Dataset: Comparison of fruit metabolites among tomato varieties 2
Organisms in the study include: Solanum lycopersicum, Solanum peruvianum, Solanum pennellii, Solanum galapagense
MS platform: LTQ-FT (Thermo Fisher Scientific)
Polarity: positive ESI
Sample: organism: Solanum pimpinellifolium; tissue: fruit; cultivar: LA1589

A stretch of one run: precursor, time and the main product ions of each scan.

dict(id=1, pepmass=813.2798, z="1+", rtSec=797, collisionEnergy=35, peaks=[(795.345, 3), (789.728, 2), (738.968, 4), (738.353, 5), (737.683, 7), (684.068, 4), (681.818, 3), (681.179, 5), (667.042, 3), (651.154, 28), (650.240, 9), (633.104, 8), (632.037, 6), (521.025, 3), (489.022, 48), (487.972, 26), (471.135, 4), (470.166, 4), (359.932, 2), (358.924, 2), (309.139, 56), (308.137, 100)])

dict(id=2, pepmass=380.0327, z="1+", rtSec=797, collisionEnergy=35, peaks=[(311.972, 100)])

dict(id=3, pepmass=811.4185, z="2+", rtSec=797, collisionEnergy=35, peaks=[(1222.577, 5), (1221.596, 3), (1166.558, 4), (1165.491, 16), (1164.478, 9), (1066.503, 6), (1065.504, 3), (995.553, 3), (994.446, 3), (802.114, 3), (793.571, 9), (788.870, 6), (788.155, 13), (738.027, 4), (736.905, 100), (727.989, 4), (723.096, 11), (722.367, 3), (681.021, 9), (680.252, 48), (666.973, 3), (666.239, 10)])

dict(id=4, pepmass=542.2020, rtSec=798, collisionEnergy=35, peaks=[(524.032, 3), (491.918, 2), (467.286, 3), (413.074, 22), (380.124, 100), (362.278, 1), (361.030, 2), (305.158, 5), (293.104, 1), (251.073, 57), (234.036, 25), (216.112, 2), (162.005, 1)])

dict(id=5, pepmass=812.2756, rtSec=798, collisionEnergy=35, peaks=[(803.032, 5), (802.427, 4), (794.949, 3), (794.060, 11), (789.029, 24), (738.430, 5), (737.547, 79), (736.907, 52), (723.475, 12), (722.851, 4), (682.902, 3), (681.857, 4), (681.029, 29), (680.363, 28), (667.016, 11), (666.205, 6), (650.225, 22), (632.111, 11), (488.044, 45), (469.985, 4), (359.054, 4), (308.143, 100)])

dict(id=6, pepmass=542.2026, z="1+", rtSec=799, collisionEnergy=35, peaks=[(524.141, 3), (510.220, 1), (492.054, 2), (467.193, 4), (413.106, 23), (380.112, 100), (361.136, 2), (305.245, 5), (251.066, 61), (234.176, 29), (216.122, 3)])

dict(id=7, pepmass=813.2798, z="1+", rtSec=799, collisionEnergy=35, peaks=[(803.726, 2), (795.275, 5), (790.441, 3), (789.814, 4), (738.475, 16), (737.683, 19), (684.088, 3), (681.934, 8), (680.980, 5), (667.961, 2), (667.219, 3), (651.215, 24), (650.256, 8), (633.125, 11), (631.999, 6), (489.063, 43), (487.987, 23), (471.117, 4), (470.172, 3), (309.187, 51), (308.123, 100), (233.113, 3)])

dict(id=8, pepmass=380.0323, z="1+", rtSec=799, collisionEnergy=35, peaks=[(311.964, 100)])

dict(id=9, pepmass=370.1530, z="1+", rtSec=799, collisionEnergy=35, peaks=[(352.119, 4), (208.083, 100), (191.132, 20), (176.124, 1)])

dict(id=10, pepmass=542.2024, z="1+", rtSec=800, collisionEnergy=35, peaks=[(524.287, 2), (491.946, 1), (467.117, 3), (413.175, 22), (380.130, 100), (362.234, 2), (360.995, 2), (305.247, 5), (293.127, 1), (251.160, 55), (234.170, 28), (216.161, 2)])

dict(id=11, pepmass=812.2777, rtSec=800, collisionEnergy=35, peaks=[(802.695, 10), (795.089, 4), (794.381, 6), (793.731, 5), (789.485, 8), (788.789, 17), (780.469, 2), (738.458, 4), (737.481, 100), (736.665, 31), (728.571, 9), (723.512, 12), (722.805, 4), (681.992, 4), (680.949, 48), (680.142, 20), (667.022, 11), (666.219, 6), (650.004, 7), (632.087, 3), (487.927, 12), (308.238, 30)])

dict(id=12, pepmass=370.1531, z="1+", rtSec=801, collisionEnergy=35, peaks=[(352.124, 5), (208.119, 100), (191.118, 22)])

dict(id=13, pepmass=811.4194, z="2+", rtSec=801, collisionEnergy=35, peaks=[(1222.618, 6), (1221.666, 4), (1166.569, 4), (1165.491, 15), (1164.541, 6), (1066.544, 6), (1065.492, 3), (995.395, 4), (802.093, 2), (793.639, 10), (788.513, 18), (737.998, 4), (736.924, 100), (728.522, 4), (727.757, 4), (722.981, 12), (681.574, 2), (680.604, 34), (679.959, 14), (666.471, 9), (665.773, 3), (308.058, 2)])

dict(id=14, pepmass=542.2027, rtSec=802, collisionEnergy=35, peaks=[(524.109, 4), (467.110, 2), (413.125, 18), (380.139, 100), (362.120, 1), (361.135, 2), (305.183, 7), (251.049, 61), (234.180, 27), (216.210, 1), (162.001, 1)])

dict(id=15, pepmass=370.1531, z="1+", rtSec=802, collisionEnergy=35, peaks=[(352.164, 5), (208.078, 100), (190.999, 26)])

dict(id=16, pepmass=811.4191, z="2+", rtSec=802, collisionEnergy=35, peaks=[(1223.579, 3), (1222.497, 7), (1221.672, 3), (1166.536, 3), (1165.490, 21), (1164.532, 8), (1066.463, 9), (1065.388, 3), (995.582, 4), (994.455, 3), (794.099, 5), (793.245, 6), (788.556, 23), (737.469, 33), (736.769, 100), (728.656, 4), (727.859, 4), (722.933, 14), (681.027, 12), (680.228, 49), (666.579, 11), (308.350, 2)])

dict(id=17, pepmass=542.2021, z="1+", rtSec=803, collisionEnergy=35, peaks=[(524.164, 4), (467.275, 2), (413.153, 23), (380.128, 100), (362.118, 1), (360.899, 3), (310.238, 1), (305.208, 5), (251.163, 56), (234.138, 29), (216.150, 2), (162.104, 2)])

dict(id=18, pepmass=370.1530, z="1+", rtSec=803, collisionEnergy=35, peaks=[(352.063, 5), (334.135, 1), (208.118, 100), (191.096, 23)])

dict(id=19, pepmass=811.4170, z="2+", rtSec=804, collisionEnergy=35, peaks=[(1222.645, 7), (1221.767, 5), (1166.448, 5), (1165.500, 19), (1164.451, 6), (1066.442, 7), (1065.460, 5), (802.057, 4), (794.014, 8), (793.230, 4), (788.966, 6), (788.258, 14), (737.060, 100), (736.340, 11), (728.015, 7), (723.088, 9), (722.455, 4), (680.939, 12), (680.207, 45), (666.964, 4), (666.176, 11), (308.281, 2)])

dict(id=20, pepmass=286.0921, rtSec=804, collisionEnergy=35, peaks=[(268.113, 76), (250.108, 100), (232.172, 1), (202.075, 1), (127.049, 6), (124.049, 57), (109.150, 5), (106.105, 5), (99.020, 1), (97.127, 2)])

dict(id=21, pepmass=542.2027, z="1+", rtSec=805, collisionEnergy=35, peaks=[(524.132, 3), (467.289, 3), (413.121, 21), (380.199, 100), (361.039, 2), (305.132, 5), (251.086, 59), (234.053, 26), (216.209, 2)])

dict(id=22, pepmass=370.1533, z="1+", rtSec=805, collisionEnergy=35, peaks=[(352.076, 5), (334.166, 1), (208.111, 100), (191.072, 25)])

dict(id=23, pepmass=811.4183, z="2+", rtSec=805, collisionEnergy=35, peaks=[(1222.562, 7), (1221.502, 2), (1166.549, 6), (1165.502, 19), (1164.483, 9), (1066.458, 8), (1065.369, 4), (995.500, 3), (994.570, 3), (802.110, 3), (793.997, 8), (788.464, 24), (737.551, 38), (736.759, 100), (728.118, 8), (723.500, 5), (722.806, 11), (681.017, 14), (680.254, 49), (666.388, 12), (665.757, 3), (308.220, 3)])

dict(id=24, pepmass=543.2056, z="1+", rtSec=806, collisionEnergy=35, peaks=[(525.250, 2), (524.298, 1), (468.326, 4), (467.448, 2), (414.106, 24), (413.094, 11), (396.138, 1), (381.096, 100), (380.142, 48), (362.228, 2), (361.176, 2), (306.176, 4), (305.130, 3), (252.149, 36), (251.047, 50), (235.155, 17), (234.082, 24), (216.106, 1), (162.130, 2)])

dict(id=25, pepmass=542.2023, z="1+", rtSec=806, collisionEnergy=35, peaks=[(524.261, 2), (467.142, 4), (413.068, 22), (380.180, 100), (362.087, 1), (361.076, 2), (305.294, 5), (251.076, 59), (234.145, 28), (216.140, 2)])

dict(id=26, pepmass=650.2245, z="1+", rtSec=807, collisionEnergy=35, peaks=[(521.152, 4), (487.977, 35), (470.149, 7), (358.967, 4), (341.194, 2), (308.089, 100), (233.021, 3)])

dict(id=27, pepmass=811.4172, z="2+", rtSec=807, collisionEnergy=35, peaks=[(1223.550, 2), (1222.507, 6), (1166.593, 4), (1165.478, 18), (1164.498, 7), (1066.447, 5), (1065.546, 4), (995.558, 4), (801.919, 3), (793.635, 10), (789.000, 7), (788.303, 13), (737.988, 6), (736.998, 100), (736.392, 16), (728.137, 8), (722.948, 15), (680.572, 39), (679.945, 17), (666.891, 4), (666.275, 11), (308.310, 3)])

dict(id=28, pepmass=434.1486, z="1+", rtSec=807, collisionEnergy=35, peaks=[(416.131, 1), (359.216, 3), (313.048, 100), (308.089, 14), (304.981, 6), (284.122, 17), (271.942, 38), (231.003, 2), (187.157, 1), (179.112, 16), (162.039, 2), (151.027, 31), (135.082, 37), (133.177, 11)])

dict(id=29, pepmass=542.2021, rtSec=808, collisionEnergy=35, peaks=[(524.084, 3), (467.231, 2), (413.074, 23), (380.129, 100), (362.137, 1), (361.112, 2), (305.237, 5), (251.085, 62), (234.047, 27), (216.140, 2), (162.115, 1)])

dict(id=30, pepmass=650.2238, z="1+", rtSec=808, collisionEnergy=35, peaks=[(520.963, 5), (487.972, 34), (470.134, 6), (358.931, 4), (341.069, 1), (308.079, 100), (233.187, 3), (215.074, 1)])

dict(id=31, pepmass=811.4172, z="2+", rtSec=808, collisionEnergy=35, peaks=[(1222.542, 10), (1166.505, 8), (1165.485, 18), (1164.494, 9), (1066.482, 7), (1065.454, 4), (995.406, 4), (802.064, 3), (794.124, 12), (793.329, 5), (789.136, 10), (788.328, 17), (737.089, 100), (736.476, 23), (728.067, 5), (723.113, 13), (722.492, 4), (680.978, 17), (680.256, 52), (671.637, 3), (666.976, 7), (666.125, 14)])

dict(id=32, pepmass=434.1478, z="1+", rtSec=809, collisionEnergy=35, peaks=[(416.228, 3), (359.125, 3), (313.048, 100), (308.133, 29), (305.076, 12), (287.166, 1), (284.068, 14), (271.952, 42), (254.826, 1), (231.283, 2), (179.155, 28), (162.057, 4), (151.009, 27), (147.127, 2), (135.156, 33), (133.167, 13)])

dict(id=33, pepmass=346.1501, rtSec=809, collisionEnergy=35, peaks=[(184.119, 100), (166.176, 4), (138.143, 4)])

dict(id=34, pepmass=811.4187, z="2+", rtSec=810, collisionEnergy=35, peaks=[(1222.709, 5), (1221.620, 4), (1166.481, 4), (1165.544, 14), (1164.478, 6), (1066.444, 4), (1065.500, 2), (995.512, 3), (994.445, 2), (802.116, 4), (793.989, 7), (793.178, 3), (788.587, 18), (737.901, 5), (736.913, 100), (728.047, 5), (723.020, 10), (722.221, 2), (681.431, 3), (680.386, 54), (666.979, 3), (666.252, 11)])

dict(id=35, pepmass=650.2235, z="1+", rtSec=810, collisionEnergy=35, peaks=[(632.058, 2), (521.069, 3), (488.061, 34), (470.140, 6), (358.942, 4), (341.069, 2), (308.184, 100), (233.147, 4)])

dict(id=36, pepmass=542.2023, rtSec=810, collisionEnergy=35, peaks=[(526.539, 2), (524.103, 4), (510.055, 2), (498.133, 1), (491.930, 4), (467.197, 3), (413.098, 20), (380.104, 100), (362.323, 2), (361.065, 2), (310.201, 2), (305.095, 4), (251.117, 63), (234.061, 26), (216.090, 3)])

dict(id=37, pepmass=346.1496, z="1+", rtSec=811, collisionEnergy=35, peaks=[(184.077, 100), (166.202, 5), (138.129, 5)])

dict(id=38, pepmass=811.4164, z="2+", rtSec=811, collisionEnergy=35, peaks=[(1222.548, 5), (1221.578, 3), (1166.445, 6), (1165.487, 15), (1164.467, 7), (1066.566, 7), (995.518, 4), (994.499, 3), (802.131, 4), (794.190, 7), (793.379, 4), (789.128, 6), (788.366, 15), (737.906, 6), (736.955, 100), (728.147, 5), (722.770, 10), (680.640, 35), (679.967, 18), (666.859, 3), (666.189, 10), (308.185, 3)])

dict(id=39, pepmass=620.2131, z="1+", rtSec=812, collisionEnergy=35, peaks=[(602.106, 5), (545.090, 2), (490.994, 15), (470.040, 5), (458.035, 57), (452.403, 1), (388.087, 3), (329.077, 6), (308.088, 100), (233.188, 3), (179.105, 5)])

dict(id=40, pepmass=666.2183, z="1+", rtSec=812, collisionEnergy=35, peaks=[(648.007, 8), (591.200, 2), (537.039, 11), (504.055, 62), (486.044, 2), (470.109, 4), (452.015, 1), (434.141, 2), (374.910, 9), (341.178, 3), (308.115, 100), (290.307, 1), (255.028, 1), (233.165, 3), (215.038, 1), (197.034, 5)])

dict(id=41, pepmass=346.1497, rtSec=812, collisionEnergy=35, peaks=[(184.090, 100), (166.082, 4), (138.140, 5)])

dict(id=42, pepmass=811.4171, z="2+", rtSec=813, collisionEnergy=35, peaks=[(1222.571, 5), (1221.651, 4), (1166.571, 6), (1165.531, 14), (1164.610, 9), (1066.555, 8), (1065.452, 5), (995.538, 3), (793.668, 7), (788.587, 20), (738.028, 4), (737.047, 100), (736.383, 13), (728.047, 5), (723.530, 5), (722.781, 8), (681.509, 3), (680.522, 38), (679.912, 14), (666.992, 3), (666.244, 10), (308.255, 2)])

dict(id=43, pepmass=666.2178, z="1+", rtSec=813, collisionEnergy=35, peaks=[(648.147, 6), (591.062, 2), (537.075, 13), (503.967, 64), (486.068, 2), (470.183, 5), (434.152, 1), (374.884, 7), (341.089, 2), (308.097, 100), (254.962, 2), (233.094, 4), (197.095, 4)])

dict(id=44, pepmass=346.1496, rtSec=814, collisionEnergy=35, peaks=[(184.091, 100), (166.201, 4), (138.158, 5)])

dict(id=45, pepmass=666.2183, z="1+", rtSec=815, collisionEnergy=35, peaks=[(648.143, 5), (591.154, 1), (537.101, 12), (504.068, 61), (470.219, 5), (452.097, 1), (429.167, 1), (374.796, 9), (341.125, 2), (308.107, 100), (233.084, 5), (197.219, 4)])

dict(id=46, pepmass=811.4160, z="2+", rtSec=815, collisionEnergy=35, peaks=[(1223.572, 2), (1222.546, 7), (1221.521, 4), (1166.499, 4), (1165.602, 14), (1164.679, 7), (1066.408, 7), (1065.402, 3), (995.372, 4), (802.182, 3), (794.445, 4), (793.704, 6), (789.369, 3), (788.479, 16), (737.924, 5), (736.927, 100), (727.977, 4), (723.609, 3), (722.827, 11), (681.421, 3), (680.385, 48), (666.339, 14)])

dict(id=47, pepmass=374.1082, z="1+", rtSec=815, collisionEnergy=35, peaks=[(356.117, 2), (198.060, 100), (180.180, 8), (124.050, 9)])

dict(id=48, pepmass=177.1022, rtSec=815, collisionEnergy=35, peaks=[(160.100, 100)])

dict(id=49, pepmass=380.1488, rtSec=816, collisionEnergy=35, peaks=[(362.093, 3), (311.944, 55), (305.222, 10), (251.123, 100), (234.048, 53), (216.159, 1), (162.054, 2), (130.061, 1)])

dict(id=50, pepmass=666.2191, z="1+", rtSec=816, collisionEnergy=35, peaks=[(648.009, 5), (591.163, 2), (537.060, 9), (504.044, 60), (486.038, 1), (470.033, 4), (429.178, 1), (374.879, 9), (341.128, 2), (308.143, 100), (233.159, 3), (197.175, 5)])

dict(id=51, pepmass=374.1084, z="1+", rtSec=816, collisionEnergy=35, peaks=[(356.095, 2), (198.136, 100), (180.058, 8), (124.052, 9)])

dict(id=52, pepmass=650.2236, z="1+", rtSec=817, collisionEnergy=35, peaks=[(632.020, 1), (521.067, 2), (487.974, 45), (470.065, 5), (452.038, 1), (359.070, 2), (308.047, 100), (233.128, 3)])

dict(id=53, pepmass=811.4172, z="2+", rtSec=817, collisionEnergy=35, peaks=[(1223.675, 2), (1222.501, 8), (1221.466, 6), (1166.463, 7), (1165.534, 19), (1164.715, 10), (1066.464, 9), (1065.422, 4), (995.488, 3), (802.040, 5), (794.386, 4), (793.646, 10), (788.477, 26), (737.072, 100), (736.458, 25), (728.465, 6), (727.786, 3), (723.006, 15), (680.996, 14), (680.274, 48), (666.293, 16), (439.422, 2)])

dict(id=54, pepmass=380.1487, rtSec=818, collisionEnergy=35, peaks=[(362.076, 2), (312.006, 36), (305.136, 11), (251.075, 100), (234.026, 54), (216.086, 1), (162.100, 2), (131.159, 1), (130.116, 1)])

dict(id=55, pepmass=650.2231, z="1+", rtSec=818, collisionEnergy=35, peaks=[(521.066, 3), (487.960, 46), (470.063, 5), (359.023, 3), (308.056, 100), (233.018, 2)])

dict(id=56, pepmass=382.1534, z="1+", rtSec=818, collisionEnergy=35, peaks=[(364.158, 2), (314.008, 15), (313.228, 1), (307.231, 3), (284.092, 18), (253.201, 22), (252.210, 3), (251.116, 3), (236.042, 10), (235.122, 2), (234.051, 2), (220.102, 100), (122.138, 10)])

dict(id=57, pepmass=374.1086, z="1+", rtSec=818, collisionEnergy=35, peaks=[(356.111, 3), (198.081, 100), (180.197, 7), (124.036, 11)])

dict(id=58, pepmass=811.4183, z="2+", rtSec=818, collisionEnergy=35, peaks=[(1223.649, 2), (1222.582, 5), (1166.498, 4), (1165.472, 15), (1164.412, 6), (1066.419, 7), (1065.462, 3), (995.461, 4), (793.580, 5), (789.137, 6), (788.354, 13), (737.911, 4), (736.950, 100), (729.154, 2), (728.088, 6), (722.918, 14), (681.424, 4), (680.347, 52), (671.640, 2), (666.457, 10), (665.792, 3), (308.158, 2)])

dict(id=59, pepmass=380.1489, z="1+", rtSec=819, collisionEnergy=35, peaks=[(362.108, 1), (311.997, 33), (305.117, 9), (251.089, 100), (234.164, 57), (162.056, 1), (130.172, 1)])

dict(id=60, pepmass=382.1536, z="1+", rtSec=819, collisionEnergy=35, peaks=[(364.231, 2), (313.915, 12), (307.062, 3), (284.200, 19), (253.172, 17), (252.202, 3), (251.114, 2), (236.159, 9), (235.078, 1), (234.113, 1), (220.118, 100), (122.002, 12)])

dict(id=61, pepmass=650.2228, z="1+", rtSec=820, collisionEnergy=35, peaks=[(632.143, 1), (521.102, 3), (488.053, 40), (470.123, 4), (433.949, 1), (358.975, 3), (308.090, 100), (233.089, 3)])

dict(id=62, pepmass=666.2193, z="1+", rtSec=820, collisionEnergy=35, peaks=[(647.979, 2), (537.194, 9), (536.570, 1), (503.998, 72), (470.095, 5), (434.044, 1), (429.190, 1), (374.913, 7), (341.117, 2), (308.210, 100), (290.120, 1), (254.941, 1), (233.163, 4), (215.030, 1), (197.038, 4)])

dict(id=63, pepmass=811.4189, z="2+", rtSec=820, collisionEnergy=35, peaks=[(1222.548, 9), (1166.480, 4), (1165.491, 19), (1164.461, 8), (1066.485, 7), (1065.657, 6), (995.479, 4), (802.194, 4), (794.540, 4), (793.833, 8), (793.195, 4), (788.948, 10), (788.294, 14), (737.477, 36), (736.788, 100), (727.961, 6), (723.215, 10), (722.610, 6), (680.528, 51), (679.880, 12), (666.454, 13), (665.838, 5)])
